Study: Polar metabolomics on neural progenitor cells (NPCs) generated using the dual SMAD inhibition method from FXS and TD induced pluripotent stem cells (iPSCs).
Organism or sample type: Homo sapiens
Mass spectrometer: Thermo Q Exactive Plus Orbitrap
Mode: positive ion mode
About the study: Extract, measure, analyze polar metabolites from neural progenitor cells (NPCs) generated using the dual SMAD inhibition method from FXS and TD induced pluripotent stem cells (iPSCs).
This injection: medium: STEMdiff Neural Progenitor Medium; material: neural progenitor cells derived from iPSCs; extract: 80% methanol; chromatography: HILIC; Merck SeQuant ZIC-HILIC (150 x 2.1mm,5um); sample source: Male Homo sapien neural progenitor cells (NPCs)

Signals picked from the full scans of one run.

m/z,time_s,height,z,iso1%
73.903,755,2.0e5,-,-
240.050,755,1.9e5,-,-
555.146,755,1.6e5,1,31
660.172,755,1.6e5,-,-
681.098,755,1.4e5,-,-
442.023,755,1.4e5,-,-
703.081,755,8.3e4,-,-
383.129,755,8.0e4,-,-
273.189,755,6.3e4,-,-
410.176,755,6.2e4,-,-
122.060,755,6.0e4,-,-
115.054,755,5.3e4,-,-
284.294,755,4.8e4,-,-
285.200,755,4.7e4,-,-
73.902,755,4.5e4,-,-
156.149,755,4.4e4,-,-
212.055,757,4.9e5,-,-
425.139,757,1.6e5,-,-
409.145,757,9.1e4,-,-
80.519,757,8.8e4,-,-
709.090,757,8.0e4,-,-
339.103,757,7.9e4,-,-
222.039,757,7.7e4,-,-
257.153,757,5.9e4,-,-
185.154,757,5.7e4,-,-
417.376,757,5.3e4,-,-
91.783,757,4.9e4,-,-
191.103,758,4.5e5,-,-
385.072,758,3.7e5,1,27
173.128,758,1.5e5,-,-
422.036,758,7.9e4,-,-
395.166,758,7.4e4,-,-
169.122,758,7.0e4,-,-
255.232,758,5.1e4,-,-
96.056,758,4.3e4,-,-
366.040,759,5.4e5,-,-
490.151,759,7.8e4,-,-
250.051,759,7.5e4,-,-
429.036,759,5.6e4,-,-
241.179,759,5.4e4,-,-
388.181,759,4.9e4,-,-
186.149,759,4.6e4,-,-
129.102,761,4.2e5,-,-
104.107,761,4.0e5,-,-
388.022,761,1.2e5,-,-
464.004,761,8.2e4,-,-
215.154,761,7.2e4,-,-
164.093,761,5.7e4,-,-
123.092,761,4.0e4,-,-
148.110,762,1.1e5,-,-
358.200,762,9.9e4,-,-
147.119,762,7.6e4,-,-
208.169,762,4.0e4,-,-
315.272,764,5.7e4,-,-
171.157,764,5.1e4,-,-
115.050,764,4.0e4,-,-
236.164,764,3.4e4,-,-
210.108,765,1.0e5,-,-
231.069,765,7.1e4,-,-
251.135,765,6.6e4,-,-
249.067,765,4.8e4,-,-
169.094,767,2.9e5,-,-
191.077,767,2.2e5,-,-
322.992,767,5.5e4,-,-
779.607,767,5.5e4,-,-
289.041,767,5.3e4,-,-
271.226,767,4.9e4,-,-
188.176,767,4.5e4,-,-
171.140,767,4.3e4,-,-
114.128,767,4.3e4,-,-
207.138,767,4.1e4,-,-
209.075,768,1.2e5,-,-
267.059,768,8.2e4,-,-
197.017,768,6.3e4,-,-
213.148,768,4.6e4,-,-
143.048,768,4.5e4,-,-
303.921,768,4.2e4,-,-
289.053,768,4.2e4,-,-
144.077,768,4.1e4,-,-
303.214,768,4.1e4,-,-
107.086,768,4.1e4,-,-
300.891,769,5.4e4,-,-
99.044,769,4.2e4,-,-
204.007,769,4.1e4,-,-
714.725,771,1.3e5,-,-
191.092,771,4.3e4,-,-
127.075,771,4.2e4,-,-
362.211,771,4.0e4,-,-
164.107,771,3.9e4,-,-
714.809,772,7.0e4,-,-
183.975,772,5.1e4,-,-
108.081,772,4.0e4,-,-
417.376,772,3.8e4,-,-
126.128,772,3.6e4,-,-
142.142,774,4.5e4,-,-
219.983,774,4.3e4,-,-
78.956,774,3.7e4,-,-
251.200,774,3.6e4,-,-
278.211,775,4.3e4,-,-
165.077,775,4.1e4,-,-
186.149,775,4.1e4,-,-
340.884,775,3.8e4,-,-
140.071,775,3.3e4,-,-
213.185,777,5.4e4,-,-
229.235,777,4.0e4,-,-
175.111,778,2.8e5,-,-
714.557,778,8.6e4,-,-
228.196,778,6.0e4,-,-
83.050,778,4.7e4,-,-
115.054,778,4.2e4,-,-
242.999,780,6.4e4,-,-
139.050,780,5.4e4,-,-
375.937,780,3.3e4,-,-
182.118,781,5.7e4,-,-
97.076,782,3.5e5,-,-
175.102,782,6.7e4,-,-
199.108,782,4.8e4,-,-
120.056,782,4.8e4,-,-
158.922,782,4.3e4,-,-
222.149,782,4.3e4,-,-
225.148,782,4.0e4,-,-
251.070,782,3.8e4,-,-
175.111,784,4.6e5,-,-
175.140,784,1.4e5,-,-
175.131,784,9.8e4,-,-
199.169,784,8.0e4,-,-
141.091,784,5.8e4,-,-
297.242,784,4.7e4,-,-
97.085,784,4.5e4,-,-
267.159,784,3.7e4,-,-
175.136,785,1.0e5,-,-
175.104,785,1.0e5,-,-
220.112,785,9.1e4,-,-
175.045,785,8.5e4,-,-
295.065,785,6.4e4,-,-
235.056,785,6.3e4,-,-
131.129,785,4.4e4,-,-
150.103,785,4.1e4,-,-
386.206,787,2.6e5,-,-
157.108,787,1.2e5,-,-
714.640,787,7.4e4,-,-
241.064,787,6.2e4,-,-
253.096,787,5.4e4,-,-
99.044,787,4.9e4,-,-
165.070,787,4.8e4,-,-
108.081,787,3.3e4,-,-
174.131,787,3.2e4,-,-
238.115,788,2.9e5,-,-
213.075,788,1.3e5,-,-
179.090,788,1.1e5,-,-
171.157,788,4.9e4,-,-
170.092,788,4.9e4,-,-
191.092,788,4.7e4,-,-
182.009,788,4.5e4,-,-
182.092,788,4.4e4,-,-
238.180,788,3.9e4,-,-
153.066,788,3.3e4,-,-
130.098,790,5.8e5,-,-
237.081,790,1.4e5,-,-
371.212,790,1.2e5,-,-
349.230,790,1.2e5,-,-
295.077,790,1.1e5,-,-
339.041,790,5.1e4,-,-
87.046,790,4.1e4,-,-
127.050,790,3.9e4,-,-
436.341,790,3.7e4,-,-
175.112,791,5.0e5,-,-
219.083,791,4.3e5,-,-
317.059,791,1.3e5,-,-
70.066,791,8.2e4,-,-
259.075,791,6.9e4,-,-
173.997,791,6.8e4,-,-
114.103,791,6.6e4,-,-
122.097,791,5.6e4,-,-
241.179,791,5.2e4,-,-
373.055,791,4.9e4,-,-
96.056,791,4.9e4,-,-
160.181,791,4.9e4,-,-
194.154,791,4.2e4,-,-
389.345,791,4.1e4,-,-
393.194,791,4.0e4,-,-
180.074,791,3.7e4,-,-
175.095,792,1.8e5,-,-
175.134,792,9.3e4,-,-
277.073,792,7.5e4,-,-
201.135,792,7.2e4,-,-
159.096,792,4.4e4,-,-
213.094,792,4.0e4,-,-
215.158,792,3.9e4,-,-
317.047,794,1.1e5,-,-
158.922,794,5.0e4,-,-
147.055,794,3.8e4,-,-
254.092,795,6.5e4,-,-
315.272,795,5.3e4,-,-
164.093,795,5.0e4,-,-
138.102,795,4.5e4,-,-
236.149,795,4.2e4,-,-
448.290,795,4.1e4,-,-
70.066,797,1.2e5,-,-
157.086,797,4.1e4,-,-
